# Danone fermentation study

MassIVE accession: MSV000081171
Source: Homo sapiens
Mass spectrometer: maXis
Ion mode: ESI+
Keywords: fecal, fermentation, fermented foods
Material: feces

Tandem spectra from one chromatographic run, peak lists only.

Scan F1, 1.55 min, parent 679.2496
<Mz>365.1370 337.1058 366.1366 279.1430 338.1120 243.1272 339.1119 243.1029 367.1453 177.1095 185.0876 203.0934 280.1489 183.0936 514.0925 261.1520 364.9700 388.0524 364.8744 445.0462 241.1100 320.7213</Mz>
<intensity>100.0 51.7 29.7 7.3 7.2 5.8 4.9 4.7 4.4 3.0 2.7 2.7 2.7 2.6 2.5 2.5 2.5 2.5 2.4 2.4 2.3 2.2</intensity>

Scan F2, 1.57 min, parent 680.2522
<Mz>365.1354 337.1023 366.1403 338.1053 367.1406 221.0993 365.0892 279.1465 572.1339 339.1129 261.1338 117.0920 259.2458 610.1168 143.0722 529.1328 203.0905 269.0554 326.7621 348.0587 464.1539 337.1648</Mz>
<intensity>100.0 48.7 25.8 16.3 6.0 5.4 4.8 4.1 3.0 2.8 2.6 2.5 2.5 2.5 2.4 2.3 2.2 2.2 2.2 2.2 2.2 2.1</intensity>

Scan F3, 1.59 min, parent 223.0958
<Mz>223.0945 200.1285 187.0861 213.1768 169.0965 172.9482 178.0563 109.0657 112.0749 219.0612 205.1229 86.0941 105.0307 158.9634 194.1522 154.9423 185.0140 177.0090 177.9809 113.9615 197.0163 147.0808</Mz>
<intensity>100.0 5.4 4.6 3.9 3.8 3.8 3.8 3.7 3.7 3.7 3.2 3.0 3.0 3.0 3.0 2.7 2.7 2.6 2.6 2.4 2.3 2.2</intensity>

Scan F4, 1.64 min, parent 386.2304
<Mz>386.2281 243.1330 170.0600 314.1566 351.1552 369.1546 120.0861 174.0568 282.1469 379.2040 384.1877 336.1142 147.0440 220.0572 277.0943 359.1954 368.1917 84.0433 215.1090 337.0790 182.9918 229.1351</Mz>
<intensity>100.0 28.1 10.6 9.8 9.8 9.6 8.3 7.4 7.4 7.4 7.4 7.2 7.0 7.0 7.0 7.0 6.8 6.6 6.6 6.6 6.4 6.4</intensity>

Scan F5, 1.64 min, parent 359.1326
<Mz>163.0744 181.0482 105.0335 359.1328 350.1132 155.0255 357.1959 227.0185 149.0568 149.0785 277.0915 190.1363 198.0635 283.0625 269.0738 141.0650 191.0594 110.0706 154.0957 157.0827 164.0760 245.0641</Mz>
<intensity>100.0 35.0 31.4 14.0 13.4 12.3 11.5 11.2 10.4 9.8 9.8 9.5 9.5 9.5 8.7 8.1 7.8 7.6 7.6 7.6 7.6 7.6</intensity>

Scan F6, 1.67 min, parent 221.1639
<Mz>221.1631 204.1393 105.0313 86.0987 174.1460 178.9328 197.0186 148.0776 216.9746 204.9846 197.9988 99.0418 165.1322 103.1253 204.1761 192.0072 134.9556 214.9392 126.0516 202.0327 211.1093 202.1382</Mz>
<intensity>100.0 20.9 18.0 12.0 8.2 6.0 6.0 5.8 5.6 5.3 4.2 4.0 4.0 3.8 3.8 3.6 3.5 3.5 3.3 3.3 3.1 2.9</intensity>

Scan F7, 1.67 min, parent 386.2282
<Mz>386.2282 340.2223 321.1436 297.1649 369.1598 156.0750 252.1468 110.0765 311.1749 111.0717 112.0426 144.1114 244.1436 291.9742 204.0567 175.1236 182.1426 197.1205 293.1410 129.0416 367.1469 179.0298</Mz>
<intensity>100.0 15.7 10.9 9.9 9.7 9.5 7.3 7.2 6.2 5.8 5.8 5.8 5.7 5.7 5.5 5.3 5.3 5.3 5.3 5.0 5.0 4.7</intensity>

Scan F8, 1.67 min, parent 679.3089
<Mz>365.1350 337.1046 366.1382 279.1414 338.1059 143.0699 243.1220 221.1044 337.1911 339.1108 279.0930 97.0276 203.0883 104.0623 167.0695 85.0281 185.0825 119.0767 161.0841 193.0457 367.1473 95.1286</Mz>
<intensity>100.0 40.4 23.0 16.4 11.3 11.1 8.5 4.7 4.5 4.4 4.2 4.1 2.9 2.7 2.7 2.6 2.5 2.4 2.3 2.3 2.2 2.1</intensity>

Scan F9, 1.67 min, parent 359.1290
<Mz>163.0751 359.1272 105.0329 181.0519 164.0823 127.0399 224.1135 289.2133 127.0023 190.0582 127.0555 261.0920 285.1099 321.1135 149.0607 178.0018 344.0238 268.1002 272.1601 149.0132 158.0782 242.1521</Mz>
<intensity>100.0 69.6 38.2 24.0 16.9 14.9 12.5 12.5 11.8 11.5 11.2 10.1 10.1 10.1 9.8 9.8 9.8 9.5 9.5 9.1 9.1 9.1</intensity>

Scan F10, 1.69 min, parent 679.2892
<Mz>365.1362 337.1051 366.1390 279.1457 338.1037 243.1267 337.0719 337.1845 97.0292 143.0685 185.0775 221.0948 631.2332 203.0871 261.1302 213.1113 367.1367 99.0825 524.1683 196.7785 291.0854 113.0622</Mz>
<intensity>100.0 42.2 23.3 19.2 9.7 7.6 7.3 6.4 6.3 6.3 5.9 4.8 4.5 4.3 4.3 3.9 3.7 3.6 3.2 3.2 3.1 2.9</intensity>

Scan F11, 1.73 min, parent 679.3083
<Mz>365.1365 337.1051 143.0689 366.1366 279.1421 185.0767 203.0916 338.1067 337.1886 367.1307 243.1309 261.1391 631.2411 117.0905 213.1120 267.3167 167.0737 383.1553 677.1783 201.1178 430.0957 244.1255</Mz>
<intensity>100.0 41.7 22.5 21.5 10.7 9.9 9.4 8.2 4.6 4.0 3.9 3.7 3.7 3.4 3.3 3.2 3.1 2.9 2.9 2.7 2.6 2.5</intensity>

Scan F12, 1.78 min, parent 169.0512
<Mz>169.0495 141.0533 126.0320 124.0160 125.0607 142.0573 109.0263 93.0318 125.1080 142.0301 149.0502 159.0695 146.0414 83.0500 140.0831 141.0826 151.0748 154.0254 128.0378 128.0780 110.0317 98.0284</Mz>
<intensity>100.0 47.9 5.2 4.9 4.4 3.9 3.4 3.1 2.9 2.9 2.7 2.7 2.4 2.3 2.2 2.1 2.1 2.1 1.9 1.7 1.7 1.6</intensity>

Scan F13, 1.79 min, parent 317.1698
<Mz>149.0602 317.1694 105.0344 150.0629 315.1948 230.1341 299.1600 298.1800</Mz>
<intensity>100.0 21.3 11.7 9.9 3.9 2.1 2.1 2.0</intensity>

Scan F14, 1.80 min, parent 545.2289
<Mz>231.1124 337.1054 158.0950 188.0708 232.1157 214.0870 168.0811 338.1153 143.0728 337.0722 542.1867 158.0710 154.0659 233.1238 285.1655 488.2923 157.0826 233.0747 301.1103 341.2251 130.0858 215.0943</Mz>
<intensity>100.0 43.2 26.4 17.9 15.3 14.8 14.6 10.8 5.5 5.4 4.9 4.2 4.1 4.1 3.9 3.8 3.7 3.3 3.3 3.3 3.2 3.1</intensity>

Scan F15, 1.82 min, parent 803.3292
<Mz>221.0990 203.0915 143.0705 383.1488 145.0497 113.0591 279.1475 441.1980 185.0813 144.0759 127.0406 238.1660 443.1981 163.0609 604.2520 662.5176 85.0203 458.9618 287.0493 330.1066 590.1819 631.7531</Mz>
<intensity>100.0 72.5 70.0 30.9 21.4 20.5 19.6 19.0 18.0 17.1 16.2 14.7 14.4 12.5 12.5 11.9 10.7 10.7 9.8 9.8 9.8 9.8</intensity>

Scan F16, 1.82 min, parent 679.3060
<Mz>365.1352 143.0708 337.1037 279.1407 366.1374 338.1036 221.0989 243.1223 185.0798 203.0900 167.0674 97.0278 161.0781 103.0375 337.1741 201.1138 144.0778 367.1393 155.0710 259.0487 101.0583 521.8151</Mz>
<intensity>100.0 43.3 42.1 16.7 10.0 9.5 9.1 8.7 8.4 7.8 4.9 4.4 4.4 4.3 4.1 4.0 3.9 3.9 3.8 3.7 3.5 3.1</intensity>

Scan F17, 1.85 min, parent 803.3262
<Mz>143.0699 221.1039 203.0895 185.0795 97.0272 383.1509 441.2013 145.0508 222.1057 631.2258 240.0805 113.0561 144.0719 551.2045 127.0438 313.1240 603.2582 223.1115 460.1786 489.0521 204.1028 715.4573</Mz>
<intensity>100.0 52.5 34.7 28.7 23.6 22.9 22.3 18.0 16.9 15.8 11.8 11.1 10.2 10.0 9.8 9.6 9.4 9.1 9.1 9.1 8.9 8.5</intensity>

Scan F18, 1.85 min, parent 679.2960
<Mz>365.1374 143.0708 337.1064 366.1436 279.1435 338.1110 185.0796 221.1045 144.0710 101.0609 167.0688 367.1441 161.0813 203.0909 179.0898 145.0491 119.0703 117.0882 339.1104 359.7593 99.0453 113.0593</Mz>
<intensity>100.0 56.4 50.7 22.3 17.9 10.4 10.3 6.8 5.9 5.6 5.2 5.2 5.1 4.9 4.5 4.1 3.8 3.7 3.3 3.3 3.2 3.1</intensity>

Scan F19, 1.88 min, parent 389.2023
<Mz>389.2035 258.1135 183.0907 370.1945 351.1588 114.0648 196.0756 325.1903 97.0583 209.1017 344.1939 350.1204 387.1770 167.0469 343.1958 347.0578 86.0969 205.1216 234.0962 245.1336 387.2115 321.1044</Mz>
<intensity>100.0 21.8 14.8 12.3 11.8 10.9 10.0 10.0 9.3 8.6 8.6 8.1 8.1 7.9 7.9 7.9 7.6 7.6 7.6 7.6 7.6 7.4</intensity>

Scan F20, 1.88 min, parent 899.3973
<Mz>143.0701 221.1004 279.1460 203.0892 185.0777 383.1576 337.1796 441.1991 359.1298 628.7139 549.2044 139.0776 280.1509 203.0357 213.0793 338.1845 346.9921 741.2604 581.5429 220.0559 475.0735 103.0374</Mz>
<intensity>100.0 72.9 68.4 45.3 29.6 20.2 18.9 18.9 16.3 16.0 14.3 14.0 13.4 12.1 12.1 12.1 12.1 11.7 11.4 11.1 11.1 10.7</intensity>

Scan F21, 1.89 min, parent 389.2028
<Mz>389.2041 343.2002 179.1101 387.1553 387.2206 203.1092 149.0645 164.0763 292.0869 387.2416 240.1241 299.0131 137.0701 325.1869 328.2319 368.6797 213.1256 180.0548 163.0748 193.1474 258.0957 227.1756</Mz>
<intensity>100.0 8.8 5.7 5.6 4.9 4.8 4.7 4.7 4.7 4.5 4.3 4.1 4.0 4.0 4.0 4.0 3.9 3.8 3.7 3.7 3.7 3.5</intensity>

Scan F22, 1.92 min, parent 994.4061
<Mz>143.0702 203.0907 221.1025 185.0809 383.1522 545.2056 441.2037 384.1556 279.1421 330.1138 825.3199 204.0903 97.0294 144.0736 522.2211 85.0263 661.2738 660.7493 221.0733 335.8918 603.2485 460.6678</Mz>
<intensity>100.0 67.8 66.1 55.1 47.5 47.2 23.3 19.3 18.6 15.6 15.6 15.3 14.0 14.0 14.0 13.3 13.3 13.0 12.6 12.6 12.3 11.6</intensity>

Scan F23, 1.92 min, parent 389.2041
<Mz>389.2024 343.1973 387.1559 271.1295 387.2360 312.6680 183.0816 175.0196 211.1492 333.1100 160.0395 170.0489 211.0564 226.1084 179.8822 371.1486 258.0989 341.1330 175.0388 271.1618 283.1405 159.0513</Mz>
<intensity>100.0 12.1 7.6 7.4 7.2 6.9 6.7 6.5 6.5 6.3 6.1 6.1 6.1 6.0 5.8 5.8 5.6 5.6 5.4 5.2 5.2 5.1</intensity>

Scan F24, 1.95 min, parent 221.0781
<Mz>221.0792 197.0268 159.1133 81.0711 110.1021 121.0658 146.9722 187.1443 132.0460 194.9759 164.1059 110.0712 120.0557 146.0995 204.1391 86.0956 142.1215 136.1177 142.0735 215.0821 169.0445 215.0165</Mz>
<intensity>100.0 13.9 11.1 9.4 8.3 7.8 7.5 7.5 7.2 7.2 6.9 6.7 6.7 6.7 6.7 6.1 6.1 5.8 5.8 5.8 5.6 5.3</intensity>

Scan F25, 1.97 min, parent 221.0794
<Mz>221.0764 215.0232 208.0080 136.1123 105.0423 130.0439 197.0197 110.0735 204.0763 83.0859 116.9847 164.1084 159.9669 175.1516 203.1647 167.0612 132.0819 149.0121 175.0867</Mz>
<intensity>100.0 15.0 13.5 11.0 10.4 10.1 10.1 8.9 8.6 8.3 8.3 7.3 7.0 6.7 6.4 5.8 5.5 5.2 4.9</intensity>

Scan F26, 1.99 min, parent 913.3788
<Mz>143.0698 221.1023 203.0922 383.1600 603.2488 279.1424 185.0818 97.0300 441.1909 384.1626 145.0496 221.0729 222.1055 161.0796 167.0719 113.0562 823.3391 127.0365 155.0724 204.0936 545.2115 325.1132</Mz>
<intensity>100.0 89.1 73.7 35.6 23.9 21.6 21.3 17.1 15.5 14.7 14.4 14.3 13.5 12.2 12.2 11.1 11.1 10.5 10.4 10.4 10.4 8.1</intensity>

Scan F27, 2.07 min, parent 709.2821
<Mz>231.1147 158.0961 365.1420 232.1228 214.0911 469.1829 168.0802 366.1364 247.0699 469.6835 260.0585 389.0974 221.0210 559.1497 167.0136 470.1855 481.5839 690.2158 97.0282 128.0695 159.0086 261.1300</Mz>
<intensity>100.0 39.2 22.0 18.2 13.1 10.9 10.5 9.7 7.1 5.0 4.8 4.5 4.3 4.2 4.1 4.1 4.1 4.1 3.9 3.9 3.9 3.9</intensity>

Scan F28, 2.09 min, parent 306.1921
<Mz>306.1907 246.1724 228.1590 116.0708 188.0721 84.0823 283.0256 132.0671 287.2523 234.1575 235.1466 184.0755 196.0977 210.1528 199.1717 153.0756 215.0509 216.0659 234.1119 304.1489 215.1372 279.2440</Mz>
<intensity>100.0 33.8 18.3 15.1 15.1 14.8 13.5 11.6 11.6 11.3 11.3 10.9 10.6 10.3 10.0 9.6 9.6 9.6 9.6 9.6 9.3 9.3</intensity>

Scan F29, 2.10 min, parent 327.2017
<Mz>89.0588 133.0852 327.1983 177.1091 116.0726 325.1629 130.0904 311.1952 149.0645 219.1640 197.0898 221.1379 309.1907 120.0571 222.1619 222.1431 307.0465 325.2663 90.0626 293.1528 123.0455 157.0652</Mz>
<intensity>100.0 93.3 73.4 25.2 10.9 10.9 9.3 9.3 8.7 8.3 8.1 8.1 7.9 7.7 7.5 7.3 7.3 7.3 6.9 6.3 6.1 6.1</intensity>

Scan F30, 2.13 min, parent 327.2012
<Mz>327.1994 133.0855 89.0586 177.1142 116.0720 134.0874 152.1066 325.1667 239.1491 149.0818 90.0613 279.1304 91.0598 125.0999 163.0673 325.6895 252.1982 249.1136 179.0629 184.0906 296.1790 96.0974</Mz>
<intensity>100.0 65.0 29.1 20.6 13.6 12.7 12.3 11.8 11.2 10.9 9.2 9.0 8.3 8.3 8.1 8.1 7.9 7.4 7.2 7.2 7.2 7.0</intensity>

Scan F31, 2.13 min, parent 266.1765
<Mz>266.1755 204.1373 176.1394 222.1559 242.1467 120.0785 244.1637 156.0686 250.0804 174.0564 234.1269 173.0610 258.1068 177.1484 204.1099 229.1028 211.1237 227.1447 90.0518 203.0303 175.1192 187.0352</Mz>
<intensity>100.0 17.3 5.5 4.9 4.9 4.4 4.2 4.0 3.8 3.7 3.6 3.4 3.4 3.2 3.1 3.0 2.9 2.9 2.8 2.8 2.7 2.7</intensity>

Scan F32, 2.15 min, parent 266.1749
<Mz>266.1759 176.1384 222.1511 223.0937 112.0888 163.0962 204.1362 199.0296 224.1387 145.0586 126.0686 139.1183 172.1004 137.0384 179.0006 190.1073 177.1441 191.1221 225.9823 248.1412 259.1120 86.0221</Mz>
<intensity>100.0 6.3 6.0 5.8 5.4 5.4 5.2 4.9 4.8 4.6 4.5 4.5 4.5 4.3 4.3 4.3 4.2 4.2 4.0 4.0 3.8 3.7</intensity>

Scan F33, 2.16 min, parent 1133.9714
<Mz>143.0709 221.1005 185.0805 203.0946 441.2000 279.1458 222.1060 127.0372 383.1476 537.1552 384.1647 441.1356 337.1810 442.1929 607.0648 288.0199 473.2717 167.0751 204.0969 619.2241 289.1165 714.7570</Mz>
<intensity>100.0 74.4 69.9 60.3 43.3 36.9 26.6 20.8 19.2 18.3 15.1 13.5 13.1 12.8 12.8 12.5 12.5 12.2 12.2 11.5 11.2 11.2</intensity>

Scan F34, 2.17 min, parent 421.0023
<Mz>421.0062 419.0040 221.0171 403.1516 180.9905 291.0826 261.0593 249.0759 238.9830 372.1766 218.9945 253.1250 395.1601 155.8594 353.1594 369.1579 300.1195 219.1400 311.7304 334.7108 191.0758 138.0918</Mz>
<intensity>100.0 73.7 19.8 17.8 15.0 14.4 13.6 13.0 12.7 12.4 11.6 11.6 11.6 10.7 10.4 10.4 10.2 9.9 9.9 9.9 9.0 8.5</intensity>

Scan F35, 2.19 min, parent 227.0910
<Mz>227.0889 181.0496 155.0700 209.0745 209.1536 140.0472 173.0771 182.0534 138.0266 153.0568 153.0849 137.0582 210.0760 149.0581 151.0859 121.0722 166.0375 167.0724 130.0875 142.9911 182.1182 145.9304</Mz>
<intensity>100.0 70.9 37.8 23.2 16.0 15.1 12.8 10.9 8.0 7.9 6.8 5.6 5.4 5.1 5.0 4.8 4.7 4.6 4.3 4.1 3.9 3.8</intensity>

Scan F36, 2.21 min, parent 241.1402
<Mz>241.1418 194.1183 126.0523 223.1332 135.0832 109.1008 180.0668 206.1466 143.0944 84.0800 158.0942 229.1163 124.0457 219.0365 224.1239 236.9988 122.0760 147.0000 150.0665 93.0717 76.9242 86.0943</Mz>
<intensity>100.0 11.0 9.0 7.4 6.6 6.3 6.0 6.0 5.1 4.8 4.7 4.6 4.4 4.4 4.3 4.2 4.0 4.0 4.0 3.9 3.8 3.8</intensity>

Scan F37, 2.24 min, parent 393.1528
<Mz>393.1485 216.0880 300.1121 240.0858 225.0659 301.1069 391.1902 375.1504 120.0794 230.1034 343.1135 268.0843 342.1046 226.0721 229.0955 372.9560 391.2216 279.1375 212.1044 213.9163 161.0699 204.0916</Mz>
<intensity>100.0 51.2 40.6 31.0 20.4 17.8 15.9 15.3 12.9 12.7 11.6 11.4 10.8 10.1 10.1 9.9 9.7 9.5 9.2 9.2 9.0 9.0</intensity>

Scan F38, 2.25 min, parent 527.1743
<Mz>527.1743 337.1006 297.1646 338.1141 251.1246 283.1500 192.0868 127.0898 267.0923 314.1717 371.0978 496.1745 220.0702 383.1272 182.0766 265.1396 425.1361 229.0754 513.2438 138.0642 260.1156 271.1207</Mz>
<intensity>100.0 15.2 8.9 8.9 8.7 8.2 7.8 7.5 7.3 7.3 7.3 7.3 7.1 7.0 6.6 6.3 6.3 6.1 5.9 5.7 5.7 5.7</intensity>

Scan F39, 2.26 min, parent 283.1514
<Mz>283.1530 212.1298 265.1439 281.1347 240.1597 172.0556 153.0539 126.0517 112.0815 178.1723 215.0845 84.0738 196.0750 211.0925 267.1580 128.0745 167.0985 190.0535 265.2156 197.0963 144.0682 187.1261</Mz>
<intensity>100.0 26.7 19.7 18.2 13.7 10.8 7.7 7.6 6.9 6.4 6.4 6.0 6.0 6.0 6.0 5.8 5.8 5.8 5.5 5.4 5.1 5.1</intensity>

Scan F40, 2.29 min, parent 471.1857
<Mz>471.1832 243.0839 393.1133 469.2823 409.1834 434.2554 373.1097 283.1428 468.6931 267.1131 348.0883 185.0424 262.1181 208.1318 257.1248 425.0415 183.1077 214.0647 123.1191 153.0880 227.1061 234.0850</Mz>
<intensity>100.0 11.6 6.7 6.6 6.2 6.2 6.0 5.6 5.0 4.9 4.8 4.7 4.4 4.1 4.0 4.0 3.9 3.9 3.8 3.7 3.7 3.7</intensity>

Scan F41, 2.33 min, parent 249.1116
<Mz>249.1096 187.0743 204.0687 160.0795 83.0840 159.0806 170.0756 189.0899 218.0494 132.0836 171.0437 166.0790 137.0807 143.0424 240.1427 131.0805 155.0625 169.0644 126.1248 181.0653 206.0688 209.0451</Mz>
<intensity>100.0 11.8 11.8 11.4 10.7 10.2 9.8 9.8 9.6 9.4 9.1 8.5 7.8 7.1 6.7 6.5 6.5 6.5 6.0 6.0 5.8 5.8</intensity>

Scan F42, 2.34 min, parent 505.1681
<Mz>505.1695 503.2005 159.0762 303.0750 281.1492 439.1463 213.0842 168.1135 330.1427 349.1515 203.0663 267.0019 317.1630 164.0669 228.9863 258.1101 326.0887 417.1809 197.0632 253.0706 268.1522 147.0423</Mz>
<intensity>100.0 12.8 9.4 7.3 6.9 6.7 6.1 5.9 5.9 5.9 5.8 5.8 5.5 5.3 5.3 5.3 5.3 5.3 5.2 5.2 5.2 5.0</intensity>

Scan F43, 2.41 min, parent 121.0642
<Mz>121.0645 93.0691 85.0660 78.9824 105.0444 91.0537</Mz>
<intensity>100.0 13.4 6.8 6.3 5.8 4.9</intensity>

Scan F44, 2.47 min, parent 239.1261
<Mz>239.1297 139.1248 221.1473 166.0184 235.0823 157.1263 137.0474 87.0431 161.0957 196.1122 165.0949 175.0786 178.0808 231.1443 145.0979 192.0987 155.1538 216.1459 105.0312 106.0366 162.0799 182.0694</Mz>
<intensity>100.0 10.8 9.0 8.2 8.0 7.9 7.5 6.9 6.9 6.8 6.6 6.2 6.2 6.2 6.0 6.0 5.7 5.7 5.5 5.5 5.3 5.3</intensity>

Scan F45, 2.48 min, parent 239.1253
<Mz>239.1271 163.0814 205.1181 133.1016 196.9972 221.1153 153.1386 222.1078 120.0845 135.1196 219.0271 224.1050 128.0680 130.0569 220.0706 205.1393 95.0858 138.0463 222.1693 229.1131 139.0399 215.1702</Mz>
<intensity>100.0 9.7 6.7 6.3 6.0 5.9 5.6 5.3 5.0 5.0 4.8 4.8 4.6 4.6 4.6 4.5 4.3 4.3 4.2 4.2 4.1 4.1</intensity>

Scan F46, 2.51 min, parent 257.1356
<Mz>257.1353 248.1057 188.0663 234.1648 86.0975 160.0914 224.1489 187.0689 194.1549 107.0905 126.1294 82.0765 139.1124 237.0406 145.0988 146.1350 193.0767 99.0802 184.1386 186.0905 221.1119 85.0770</Mz>
<intensity>100.0 13.6 11.8 11.1 10.2 9.7 9.7 9.5 9.5 8.8 8.5 8.3 8.3 8.1 7.9 7.9 7.9 7.6 7.6 7.6 7.6 7.4</intensity>

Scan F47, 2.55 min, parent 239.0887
<Mz>239.0877 95.0873 176.9757 235.0506 153.0353 208.1505 220.0825 112.1130 102.0880 111.0767 215.1495 219.1503 231.1374 134.0953 221.1515 235.0806 195.1007 217.0820 85.0583 226.1389 230.1009 222.1159</Mz>
<intensity>100.0 7.4 7.4 7.2 7.0 7.0 7.0 6.8 6.1 6.1 6.1 6.1 6.1 5.9 5.9 5.9 5.7 5.7 5.5 5.5 5.5 5.3</intensity>

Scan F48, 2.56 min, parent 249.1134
<Mz>249.1098 231.0949 142.0714 159.0805 191.0711 86.0987 190.1181 145.0658 171.0789 160.0831 232.1084 184.1186 231.1930 97.0674 121.0838 211.1187 130.0717 105.0186 109.0653 190.0628 156.9977 217.0180</Mz>
<intensity>100.0 19.2 17.0 16.7 16.7 13.6 13.3 12.7 12.4 12.1 11.8 11.5 11.5 10.5 10.5 10.5 10.2 9.6 9.6 9.6 9.3 9.3</intensity>

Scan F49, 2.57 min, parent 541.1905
<Mz>541.1863 337.1023 181.0520 523.2818 539.1786 507.5027 297.1713 338.1003 187.0840 381.1053 149.0591 153.0511 205.0500 359.1880 167.0719 193.0889 520.2285 236.0984 318.2758 461.1923 455.2130 539.2744</Mz>
<intensity>100.0 43.2 20.0 15.3 15.0 14.6 14.3 11.8 9.6 9.2 8.4 7.7 7.5 7.5 7.1 7.0 7.0 6.8 6.6 6.6 6.4 6.4</intensity>

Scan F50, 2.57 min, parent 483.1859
<Mz>481.2588 207.1040 303.1196 321.1353 481.1979 480.2741 200.0821 204.0829 297.1275 205.0859 328.2199 285.1083 331.1673 379.1124 340.1486 126.1019 190.0618 206.9719 354.1558 162.1384 171.0820 228.0669</Mz>
<intensity>100.0 14.8 11.5 9.8 6.9 6.1 6.0 5.7 4.6 4.4 4.1 4.0 3.9 3.8 3.7 3.6 3.6 3.6 3.6 3.5 3.5 3.5</intensity>

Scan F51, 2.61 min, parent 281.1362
<Mz>281.1366 251.1244 165.0885 166.0912 265.1416 279.2105 155.1156 167.1490 234.1397 264.1449 264.1667 150.0923 250.0957 174.0741 263.1295 113.0806 113.0595 181.0810 198.1478 233.1574 259.0929 147.1139</Mz>
<intensity>100.0 10.2 5.4 4.9 4.6 4.3 4.0 3.5 3.4 3.4 3.4 3.4 3.3 3.1 3.1 3.0 2.8 2.8 2.8 2.7 2.6 2.5</intensity>

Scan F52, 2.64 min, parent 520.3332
<Mz>503.3087 520.3279 89.0610 133.0849 504.3088 267.1578 177.1139 337.1042 351.1017 503.2362 107.0697 204.0770 123.1198 181.0479 416.0777 365.1309 346.0781 296.1491 431.1418 275.1733 295.1482 273.1028</Mz>
<intensity>100.0 79.2 36.5 30.5 27.3 11.1 10.7 9.0 8.7 8.4 7.6 7.6 7.5 7.5 7.5 6.9 6.7 6.5 6.4 6.2 6.2 5.9</intensity>

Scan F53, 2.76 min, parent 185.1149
<Mz>185.1140 160.9741 123.0635 144.0584 172.0661 166.9595 179.9810 97.9903 127.0803 138.0455 139.0912 142.0803 152.0608 86.0978 178.2263 118.9626 85.0641 127.0325 140.1011 160.0708 116.9726 143.9601</Mz>
<intensity>100.0 10.3 9.1 7.5 6.1 5.9 5.9 5.7 5.5 5.5 5.5 5.5 5.5 5.3 5.3 4.9 4.7 4.5 4.1 4.1 3.9 3.9</intensity>

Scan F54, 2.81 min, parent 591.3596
<Mz>591.3638 89.0597 133.0844 177.1104 267.1578 346.1259 301.1316 221.1393 351.1888 303.1745 180.1040 145.1328 131.0722 123.0466 589.3052 351.1364 376.1703 211.0569 127.1138 227.1644 275.1224 461.1736</Mz>
<intensity>100.0 94.9 52.1 34.6 33.6 24.3 22.9 17.3 16.8 16.6 15.0 14.7 12.9 12.4 12.4 12.2 12.2 11.9 11.5 11.5 11.5 11.5</intensity>

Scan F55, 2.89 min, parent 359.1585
<Mz>359.1592 163.0759 89.0590 86.0990 204.0620 250.1472 357.2376 227.1730 357.2840 125.0968 105.0329 133.0812 285.1090 357.2126 213.1107 286.1050 84.0804 85.0279 263.0904 131.0719 164.0751 221.1387</Mz>
<intensity>100.0 67.3 11.1 6.6 6.4 6.3 5.8 5.6 4.9 4.7 4.6 4.1 4.0 3.9 3.3 3.3 3.2 3.2 3.2 3.2 3.0 3.0</intensity>

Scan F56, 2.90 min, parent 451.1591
<Mz>451.1579 449.1883 116.0655 208.0989 449.2299 181.0500 307.1081 145.1030 123.0569 449.2896 176.1158 329.1566 284.1648 210.0887 267.1600 213.1157 163.0744 149.0599 191.0665 317.0876 195.0625 377.1316</Mz>
<intensity>100.0 18.5 15.2 12.5 12.3 10.0 10.0 9.8 9.6 9.4 9.3 9.1 8.9 8.0 8.0 7.8 7.6 7.4 7.4 7.4 7.3 7.3</intensity>

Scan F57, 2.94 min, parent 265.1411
<Mz>265.1410 205.0819 217.0859 145.0664 263.0759 112.0900 191.1063 197.0495 210.1407 207.0957 83.0858 207.1129 141.0879 244.1704 182.1188 126.0678 179.1069 222.9353 227.1442 95.0480 173.0606 123.0790</Mz>
<intensity>100.0 4.4 3.4 2.9 2.9 2.5 2.4 2.2 2.2 2.2 1.9 1.9 1.9 1.9 1.8 1.7 1.7 1.7 1.7 1.6 1.6 1.5</intensity>

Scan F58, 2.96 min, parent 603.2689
<Mz>415.1656 263.0818 245.0704 416.1685 227.0606 433.1783 246.0760 264.0849 209.0499 417.1737 181.0504 365.1346 281.0890 417.1468 209.0248 337.1085 207.0681 228.0662</Mz>
<intensity>100.0 37.4 34.4 18.7 15.1 7.5 4.8 4.8 4.5 3.2 3.2 3.2 3.1 2.9 2.6 2.3 2.1 2.1</intensity>

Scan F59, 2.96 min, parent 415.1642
<Mz>415.1614 245.0695 263.0811 227.0615 413.2557 246.0789 247.0736 281.0935 218.0803 189.0495 413.1865 350.1791 105.0373 149.0603 373.1655 413.2332 382.1453 264.0866 385.1836 353.1667 381.0983 341.1060</Mz>
<intensity>100.0 78.1 68.9 20.8 20.3 17.7 17.2 15.0 14.3 14.1 14.1 13.2 11.9 11.7 11.7 11.7 11.5 11.0 10.6 10.4 10.4 10.2</intensity>

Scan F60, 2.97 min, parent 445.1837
<Mz>445.1805 443.1605 443.2216 443.2662 141.0643 253.1431 206.1093 193.0502 303.1293 374.1851 110.0728 86.0961 384.1733 442.7348 145.0445 443.3156 245.0908 282.1791 331.0404 429.2219 319.0959 172.1000</Mz>
<intensity>100.0 9.6 7.7 7.1 6.5 6.3 6.2 5.9 5.2 5.1 4.8 4.5 4.5 4.5 4.3 4.3 4.2 4.2 4.2 4.2 4.0 3.9</intensity>

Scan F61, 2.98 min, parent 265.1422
<Mz>265.1414 209.1166 249.1158 249.1460 205.0876 86.0970 231.1372 173.0571 145.0634 217.0853 205.0574 149.0946 227.1275 235.0976 190.0606 207.1386 237.1734 142.8218 204.1779 248.1280 84.0773 153.0854</Mz>
<intensity>100.0 6.6 6.2 4.5 4.1 3.7 2.9 2.4 1.9 1.9 1.8 1.7 1.6 1.6 1.5 1.5 1.5 1.5 1.5 1.5 1.4 1.4</intensity>

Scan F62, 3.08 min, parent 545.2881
<Mz>545.2888 542.2784 133.0874 337.1031 534.2941 543.2835 542.7792 542.3468 89.0593 287.1444 535.2918 335.1775 321.1339 543.1686 233.1137 543.2181 233.0739 261.1275 283.1516 145.1354 177.1122 534.7969</Mz>
<intensity>100.0 37.8 30.0 29.1 24.2 23.1 18.3 10.7 9.2 8.7 7.3 7.2 7.1 6.5 6.4 6.4 6.3 6.1 5.9 5.7 5.7 5.3</intensity>

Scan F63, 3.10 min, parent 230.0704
<Mz>230.0705 105.0335 215.0228 197.0119 150.0631 149.0599 179.0019 106.0359 160.9906 163.0282 181.0385 225.0631 207.0539 77.0380 198.0129 212.0961 95.0485 145.0160 216.0266 180.0017 151.0636 161.9935</Mz>
<intensity>100.0 52.8 32.6 20.1 18.8 18.2 14.1 8.4 7.8 7.6 6.8 6.7 6.3 3.9 3.3 2.6 2.6 2.5 1.9 1.3 1.2 1.1</intensity>
